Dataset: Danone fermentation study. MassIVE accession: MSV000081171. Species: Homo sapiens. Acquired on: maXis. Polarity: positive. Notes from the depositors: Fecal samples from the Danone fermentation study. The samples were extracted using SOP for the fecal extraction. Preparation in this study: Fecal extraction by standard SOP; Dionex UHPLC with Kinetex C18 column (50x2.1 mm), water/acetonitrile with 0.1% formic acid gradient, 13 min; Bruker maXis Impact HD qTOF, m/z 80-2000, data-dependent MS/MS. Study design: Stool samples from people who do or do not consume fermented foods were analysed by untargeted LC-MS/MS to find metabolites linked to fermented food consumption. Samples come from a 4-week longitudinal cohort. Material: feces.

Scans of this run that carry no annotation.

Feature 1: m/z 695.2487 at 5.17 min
335.2233	10
337.1041	45
371.2171	6
381.1319	100
381.2175	10
382.1333	25
538.2933	4
693.3322	7
693.4467	5
693.5062	6

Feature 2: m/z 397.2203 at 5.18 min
93.0708	9
95.0471	7
121.1004	7
183.1037	7
309.1992	8
369.1810	8
373.2320	10
395.1476	12
395.2356	8
397.2210	100

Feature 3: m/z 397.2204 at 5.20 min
81.0718	17
149.0615	17
204.1170	18
267.0899	18
285.0734	14
351.1828	19
395.1525	27
395.2445	27
395.3159	15
397.2167	100

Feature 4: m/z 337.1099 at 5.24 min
259.1742	1
335.1741	1
335.2203	16
337.1058	100

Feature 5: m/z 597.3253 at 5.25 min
125.0948	5
337.1104	7
345.1761	6
388.3153	5
577.3397	5
580.3457	5
594.3352	7
594.3795	5
595.3062	51
597.3260	100

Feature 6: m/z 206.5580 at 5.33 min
95.0500	4
105.0324	100
150.9829	9
153.0873	4
165.1132	12
168.9864	6
179.0018	11
195.0531	12
197.0156	18
204.0574	20

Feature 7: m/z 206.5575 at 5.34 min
83.0587	5
95.0487	5
105.0330	100
106.0337	4
165.1145	22
179.0021	7
186.0428	3
195.0502	28
197.0123	17
204.0551	10

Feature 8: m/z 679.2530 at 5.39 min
337.1051	46
338.1099	4
365.1364	100
366.1390	17
677.4468	5

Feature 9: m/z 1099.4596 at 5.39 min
183.1183	5
360.2023	5
417.2388	5
739.3231	5
919.3809	6
920.3972	5
979.4222	11
1039.4247	8
1040.4443	7
1099.4548	100

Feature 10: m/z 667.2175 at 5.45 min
233.0789	3
337.1057	100
337.2349	12
338.1084	19
338.2436	3
339.1093	3
353.1009	7
664.3397	5

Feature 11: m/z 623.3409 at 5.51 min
211.0925	8
227.1252	7
309.1648	8
337.1072	8
415.2326	7
435.2296	13
437.2062	9
620.3877	7
621.3994	8
623.3372	100

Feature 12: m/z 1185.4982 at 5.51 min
564.3123	6
825.3725	7
885.3998	7
945.4136	8
1005.4092	9
1006.4291	11
1065.4534	15
1125.4749	16
1126.4620	9
1185.4908	100

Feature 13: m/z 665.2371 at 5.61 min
337.1046	66
338.1095	13
351.1205	100
352.1235	26
353.1306	4

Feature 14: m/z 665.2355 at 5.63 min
337.1051	65
338.1089	15
351.1219	100
352.1241	17

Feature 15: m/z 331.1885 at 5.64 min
81.0713	4
105.0328	5
119.0510	4
149.0593	100
150.0617	17
163.0749	14
285.1908	3
289.1663	4
331.1873	68

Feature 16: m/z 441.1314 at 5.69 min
99.0453	9
114.1048	6
123.0827	9
134.9831	8
137.0945	8
173.1004	8
407.3295	6
439.3058	9
439.3669	17
441.1309	100

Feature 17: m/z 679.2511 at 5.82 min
337.1050	100
338.1097	21
339.1119	4
365.1360	60
366.1418	12

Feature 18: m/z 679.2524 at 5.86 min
337.1059	100
338.1088	22
365.1366	67
366.1405	14

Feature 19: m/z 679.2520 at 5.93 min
335.2165	3
337.1045	54
338.1094	8
365.0813	3
365.1361	100
366.1406	26

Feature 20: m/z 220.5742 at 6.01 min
105.0339	100
150.9854	14
163.0706	14
164.1212	10
179.0015	21
197.0128	32
200.0632	9
209.0663	77
215.0223	53
218.0734	69

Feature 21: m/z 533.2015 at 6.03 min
105.0337	10
163.0762	17
197.0130	5
301.1096	5
362.1292	100
363.1321	10
399.1135	7
503.1392	14
504.1435	5
521.1469	4

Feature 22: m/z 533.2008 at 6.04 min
105.0334	11
163.0755	14
197.0126	3
301.1104	6
362.1290	100
363.1326	11
399.1134	8
503.1397	14
504.1398	5
521.1469	4

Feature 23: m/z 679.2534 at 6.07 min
89.0594	4
337.1057	29
337.2053	4
338.1074	4
365.1369	100
366.1408	24
367.1417	4

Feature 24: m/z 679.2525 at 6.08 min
337.1057	31
338.1093	7
365.1369	100
366.1405	20
367.1429	4

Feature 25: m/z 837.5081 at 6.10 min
89.0604	6
133.0870	6
177.1104	3
221.1421	3
291.2364	3
833.5588	3
834.4884	3
835.0248	43
835.5241	39
837.5033	100

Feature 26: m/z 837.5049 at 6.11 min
89.0602	10
133.0846	9
177.1121	7
247.2061	6
291.2328	4
794.4428	3
834.4971	3
835.0282	42
835.5255	38
837.5045	100

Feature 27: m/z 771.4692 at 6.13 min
89.0593	11
133.0862	15
177.1131	8
221.1400	4
243.1537	5
247.2051	4
291.2333	5
768.9859	70
769.4869	57
771.4647	100

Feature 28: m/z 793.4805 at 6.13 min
89.0600	9
133.0870	11
177.1134	7
221.1421	5
247.2074	5
291.2352	3
790.4639	4
790.9994	46
791.5026	50
793.4766	100

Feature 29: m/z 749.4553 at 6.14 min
89.0597	8
133.0864	12
177.1122	7
221.1390	6
247.2075	5
291.2334	6
738.4592	4
746.9733	58
747.4749	50
749.4520	100

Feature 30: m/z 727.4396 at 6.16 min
89.0593	9
133.0856	12
177.1129	5
247.2080	5
291.2347	5
716.4483	4
716.9502	4
724.9587	45
725.4601	34
727.4362	100

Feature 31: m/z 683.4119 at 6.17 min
89.0590	7
133.0861	12
177.1119	9
221.1384	4
291.2335	3
672.4186	5
672.9228	5
680.9325	49
681.4340	34
683.4109	100

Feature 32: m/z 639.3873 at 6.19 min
89.0591	8
133.0859	10
177.1111	8
199.1248	4
247.2058	5
628.3926	6
628.8956	5
636.9037	28
637.4052	22
639.3837	100

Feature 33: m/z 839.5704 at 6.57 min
89.0590	1
133.0864	1
177.1124	1
818.5845	1
835.6222	4
836.6225	3
837.6323	1
839.5713	100

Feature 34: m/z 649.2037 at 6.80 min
125.0965	2
149.0609	9
270.3159	2
335.2166	3
337.1048	68
338.1085	19
441.3198	2
527.1809	3
647.4305	10
649.2038	100

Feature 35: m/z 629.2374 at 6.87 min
89.0599	8
177.1117	5
261.1101	10
262.1161	4
337.1149	6
338.1074	5
409.1254	11
428.3671	5
507.1981	8
629.2355	100

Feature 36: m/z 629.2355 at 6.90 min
89.0581	6
149.0592	5
163.0763	4
261.1120	16
337.1055	4
409.1264	20
507.1954	8
611.4736	6
627.4501	3
629.2364	100

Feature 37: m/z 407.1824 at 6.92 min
85.0906	5
109.1003	5
149.1334	5
195.1200	6
203.1301	5
345.2166	6
391.3431	36
392.3543	10
405.2876	9
407.1861	100

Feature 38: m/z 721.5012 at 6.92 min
177.1104	1
337.1036	6
355.2782	1
407.1852	6
408.1941	2
717.5603	2
718.5520	4
719.4315	5
719.5012	1
721.5073	100

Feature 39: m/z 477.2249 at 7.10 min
133.0871	7
251.0457	10
307.1123	6
363.1757	10
419.2353	7
433.2875	4
433.3370	5
434.3378	6
475.3021	14
477.2242	100

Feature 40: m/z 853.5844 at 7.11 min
543.9686	4
689.4492	3
721.8348	6
808.0010	8
849.6247	11
850.5450	4
851.4764	7
851.5473	13
851.6195	5
853.5853	100

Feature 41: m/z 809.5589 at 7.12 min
365.1389	7
483.3353	4
495.2466	3
552.5349	5
805.5134	3
805.6062	7
806.6323	3
807.4578	4
807.5099	3
809.5583	100

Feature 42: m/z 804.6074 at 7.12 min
133.0849	19
277.2173	14
337.1050	18
365.1421	16
479.2354	17
491.3289	24
495.3517	15
801.5554	40
802.4518	18
804.6056	100

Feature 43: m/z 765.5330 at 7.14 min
333.2804	2
449.3035	36
450.3058	9
761.5027	3
761.5811	3
762.4970	2
762.5821	2
763.4230	2
763.5265	2
765.5335	100

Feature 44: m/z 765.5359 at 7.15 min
147.0448	4
165.1306	3
286.3188	3
337.1036	8
421.1989	4
449.3044	33
450.2971	9
762.4535	4
763.4741	4
765.5344	100

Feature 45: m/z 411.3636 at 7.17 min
85.1010	15
149.0539	8
157.1021	11
173.1021	9
177.1167	7
185.1339	11
199.1560	12
327.0301	7
393.3562	15
411.3667	100

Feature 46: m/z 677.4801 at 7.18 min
133.0893	1
337.1046	20
338.1077	3
365.1379	36
366.1407	8
674.4976	2
674.5435	2
675.4351	2
675.4855	2
677.4828	100

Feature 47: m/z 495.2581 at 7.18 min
133.0868	10
147.0904	4
177.1690	4
283.1563	4
363.1757	8
423.2762	4
479.3941	4
492.3448	5
493.3281	100
495.2566	81

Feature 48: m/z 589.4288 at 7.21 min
393.3562	1
411.3636	35
412.3694	9
429.3698	4
569.4394	1
571.4181	1
586.2531	2
586.4692	1
587.4064	2
589.4290	100

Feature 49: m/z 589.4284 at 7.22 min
411.3629	15
412.3690	5
429.3704	1
571.4358	1
573.4104	1
586.2597	1
586.4855	1
587.3809	2
587.4243	1
589.4297	100

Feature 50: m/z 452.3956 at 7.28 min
89.0585	24
133.0844	14
177.1054	11
240.1615	7
417.3435	34
435.3672	100
435.5314	7
436.3686	29
450.3037	10
452.3999	10

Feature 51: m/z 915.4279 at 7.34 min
259.0367	4
315.0971	11
499.2420	4
601.3129	100
602.3138	28
603.3216	5

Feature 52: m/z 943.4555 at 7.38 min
315.0984	12
481.2767	4
527.2454	6
545.2480	3
601.3124	100
602.3158	27
603.3285	6

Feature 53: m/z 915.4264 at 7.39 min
179.0674	6
315.1000	9
545.2492	3
601.2510	5
601.3113	100
602.3150	34
603.3152	3

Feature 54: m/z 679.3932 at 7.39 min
101.0714	14
337.1050	45
338.1151	10
365.1360	100
366.1397	18
367.1469	4
579.3380	6
676.4478	4
677.3642	5
677.4222	7

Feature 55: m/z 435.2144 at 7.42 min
115.0780	10
155.1204	12
161.0624	10
167.9980	9
295.1721	11
373.3113	10
385.3141	14
408.8220	9
433.2978	14
435.2166	100

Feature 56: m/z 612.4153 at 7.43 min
117.0929	9
180.9900	6
186.1266	6
189.1612	6
315.0952	7
609.3979	13
609.4443	7
609.9200	8
610.4472	10
612.4155	100

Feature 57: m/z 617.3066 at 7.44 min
167.0700	4
179.0687	6
269.1375	4
315.0957	16
316.1051	3
613.4092	6
613.9099	9
614.4454	11
615.4292	14
617.3080	100

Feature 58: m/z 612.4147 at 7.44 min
99.0819	4
117.0933	7
243.1625	4
269.1317	5
311.2205	4
317.1822	6
331.2209	5
595.3140	5
609.4061	5
612.4164	100

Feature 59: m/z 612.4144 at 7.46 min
117.0918	7
175.1338	4
180.9887	4
215.1499	4
277.2193	4
331.2337	4
409.1227	4
609.4114	8
609.9453	8
612.4164	100

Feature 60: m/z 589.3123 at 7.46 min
87.0421	12
117.0897	43
167.1316	12
175.1379	36
204.1522	11
334.2369	13
533.2576	12
587.3449	13
587.4118	29
589.3130	100

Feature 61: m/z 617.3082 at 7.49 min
179.0674	10
259.0337	6
269.1375	16
315.0943	9
317.1779	8
389.1639	6
613.9092	7
614.4221	9
615.4098	14
617.3044	100

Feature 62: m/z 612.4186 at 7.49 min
215.1456	9
233.1711	7
283.2604	6
297.2460	6
302.2141	8
317.1700	7
595.3199	9
609.3376	12
609.4019	12
612.4196	100

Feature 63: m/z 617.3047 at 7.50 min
269.1318	11
315.0982	17
333.1096	11
389.1670	6
543.2328	7
613.9305	6
614.4186	11
615.4119	14
615.4636	11
617.3102	100

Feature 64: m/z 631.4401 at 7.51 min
101.0405	4
101.0717	16
175.1022	5
201.1721	8
203.1042	4
335.2094	5
513.3128	4
628.4370	4
629.4471	15
631.4396	100

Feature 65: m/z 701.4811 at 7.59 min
165.1062	2
309.2755	1
310.2834	4
401.2462	2
419.2250	2
640.3980	2
698.4159	2
698.5146	2
699.5316	2
701.4811	100

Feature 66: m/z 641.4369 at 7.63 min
81.0312	7
215.1434	4
244.1740	8
259.1781	4
273.1856	4
337.1028	6
638.4270	8
638.9695	6
639.4332	14
641.4348	100

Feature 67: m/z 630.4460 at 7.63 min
81.0315	24
99.0794	40
117.0913	100
175.1365	45
186.1240	49
215.1467	38
244.1645	59
627.4259	24
627.4733	24
630.4454	32

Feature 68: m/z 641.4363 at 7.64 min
117.0903	6
215.1467	5
244.1667	4
291.2195	7
313.2014	4
630.9499	4
638.9592	9
639.3969	4
639.4524	9
641.4389	100

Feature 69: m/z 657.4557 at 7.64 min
247.2095	5
311.2972	8
337.1095	6
343.1872	6
653.8723	7
654.4521	6
654.5086	7
655.4127	13
655.4644	8
657.4492	100

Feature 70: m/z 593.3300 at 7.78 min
101.0579	5
297.2270	4
310.3098	7
311.3153	5
537.2676	14
538.2706	6
591.3210	16
591.3763	7
591.4576	8
593.3295	100

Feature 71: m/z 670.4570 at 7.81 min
117.0923	13
186.1229	5
215.1472	7
667.3900	6
667.4474	7
667.5025	8
667.9786	8
668.4628	7
668.5035	10
670.4605	100

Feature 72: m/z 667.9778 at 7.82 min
117.0894	66
175.1294	58
183.0997	45
215.1503	44
219.1194	42
292.2169	45
311.2908	44
665.4307	42
665.4931	70
667.9795	100

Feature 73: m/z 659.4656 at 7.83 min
117.0910	100
175.1340	49
186.1259	36
215.1460	79
233.1732	36
244.1629	25
291.2185	23
656.5363	32
657.4384	21
659.4649	43

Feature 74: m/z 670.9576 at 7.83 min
117.0938	15
142.9454	5
175.1338	7
176.1380	6
215.1475	12
667.3927	5
667.5208	8
668.4620	12
668.9991	5
670.9598	100

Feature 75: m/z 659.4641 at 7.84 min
99.0805	26
117.0917	100
175.1320	76
186.1226	44
215.1445	46
233.1773	37
244.1636	29
505.3333	28
656.5220	41
657.5035	34

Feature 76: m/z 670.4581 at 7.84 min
81.0303	3
117.0920	11
157.1051	4
175.1346	3
273.1907	6
389.2649	3
667.5095	8
667.9821	5
668.4976	9
670.4578	100

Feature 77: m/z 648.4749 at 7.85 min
99.0791	5
117.0915	23
137.1060	5
166.1279	5
175.1320	20
204.1589	9
233.1728	16
337.1068	100
338.1048	15
645.4787	5

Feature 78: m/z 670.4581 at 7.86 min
117.0911	5
175.1327	8
186.1243	6
659.4748	4
667.4022	4
667.5033	6
667.5383	4
667.9758	8
668.4869	8
670.4586	100

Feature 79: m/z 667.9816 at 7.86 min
81.0311	30
117.0916	100
157.0995	35
175.1333	36
186.1266	32
244.1660	53
447.3034	35
665.4709	35
665.5062	35
667.9778	92

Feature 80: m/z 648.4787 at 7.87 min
99.0824	17
117.0913	46
137.1092	8
175.1337	33
204.1550	15
233.1756	11
337.1052	100
338.1067	23
645.4731	6
646.4978	7

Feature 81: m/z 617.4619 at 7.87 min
87.0430	6
317.1756	13
318.1740	5
412.3619	5
457.3969	5
614.4466	8
614.4739	13
615.4422	12
615.4783	11
617.4598	100

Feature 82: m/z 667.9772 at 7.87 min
117.0924	100
175.1339	57
186.1254	37
244.1655	34
302.2122	39
563.3737	40
659.9683	35
665.4191	36
665.5047	74
667.9731	49

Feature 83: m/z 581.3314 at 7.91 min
156.0950	10
169.0864	8
235.1259	8
243.1336	10
403.3735	10
407.2039	11
565.3965	8
579.3876	13
579.6613	10
581.3302	100

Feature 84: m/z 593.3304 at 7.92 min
288.7261	4
299.2570	4
310.3062	6
327.3435	5
537.2675	6
539.2795	4
590.4407	5
591.3623	6
591.4186	13
593.3301	100

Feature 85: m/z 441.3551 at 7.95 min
109.1037	3
119.0902	4
135.1192	3
149.1368	3
205.1265	3
423.3268	4
425.3406	20
439.2570	3
439.3509	7
441.3560	100

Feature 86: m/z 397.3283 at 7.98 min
97.0642	4
109.1003	4
150.1359	4
161.1220	4
272.0824	4
349.1915	4
356.3437	4
395.2945	4
395.3322	7
397.3298	100

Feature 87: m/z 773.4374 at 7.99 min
337.1038	17
459.3235	100
460.3307	30
461.3320	6
769.5615	4

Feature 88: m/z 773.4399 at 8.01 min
337.1055	17
338.1052	5
459.3228	100
460.3272	28
461.3313	4
770.5399	3

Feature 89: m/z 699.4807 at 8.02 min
157.1120	4
175.1336	4
186.1225	5
273.1816	4
389.2514	5
401.2328	4
697.0003	10
697.4343	4
697.4966	15
699.4778	100

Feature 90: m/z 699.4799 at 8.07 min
117.0908	5
175.1358	6
186.1250	4
302.2092	4
311.2944	6
349.1851	4
688.4731	4
696.9978	10
697.4966	9
699.4778	100

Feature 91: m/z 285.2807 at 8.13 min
85.1025	11
86.1029	10
103.0599	8
109.1003	11
113.0573	10
131.1050	9
201.1870	12
233.2130	9
271.2373	8
285.2766	100

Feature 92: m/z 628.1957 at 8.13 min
223.0679	24
225.0455	32
281.0531	23
285.0105	22
299.0644	56
355.0746	59
356.0727	24
371.1048	100
372.0974	40
423.3547	26

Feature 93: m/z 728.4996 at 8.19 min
117.0895	8
244.1699	8
255.1595	7
298.3130	6
724.5971	9
725.4045	8
725.5024	7
726.0276	14
726.5187	22
728.4999	100

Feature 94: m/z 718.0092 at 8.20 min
99.0801	25
117.0905	100
157.1237	26
175.1354	37
186.1250	60
215.1453	28
233.1717	38
244.1664	32
447.2921	22
715.5115	29

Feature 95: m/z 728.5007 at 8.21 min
117.0913	10
175.1333	4
186.1253	5
244.1657	4
302.2117	4
724.9851	3
725.4965	5
726.0261	19
726.5226	10
728.5004	100

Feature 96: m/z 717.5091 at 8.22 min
117.0913	89
175.1339	100
186.1232	54
206.1427	30
215.1488	92
233.1747	45
244.1680	62
273.1888	37
715.5229	39
717.5157	33

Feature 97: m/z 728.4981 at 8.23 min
81.0310	3
117.0899	7
233.1755	4
273.1871	4
389.2557	3
717.5110	3
724.4884	3
726.0190	14
726.5162	12
728.4982	100

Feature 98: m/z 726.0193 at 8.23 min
81.0319	29
117.0905	54
186.1241	28
273.1892	39
331.2232	26
389.2538	24
723.3957	41
724.3933	23
724.4633	31
726.0193	100

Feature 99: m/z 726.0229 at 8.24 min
117.0910	84
233.1787	22
389.2526	33
447.2909	29
718.5084	31
722.5881	49
723.3971	73
723.6074	42
724.3939	53
726.0208	100

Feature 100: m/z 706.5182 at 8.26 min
87.0466	24
99.0796	26
108.0846	29
115.0752	22
117.0901	80
166.1295	25
175.1326	65
204.1563	36
233.1750	60
365.1358	100
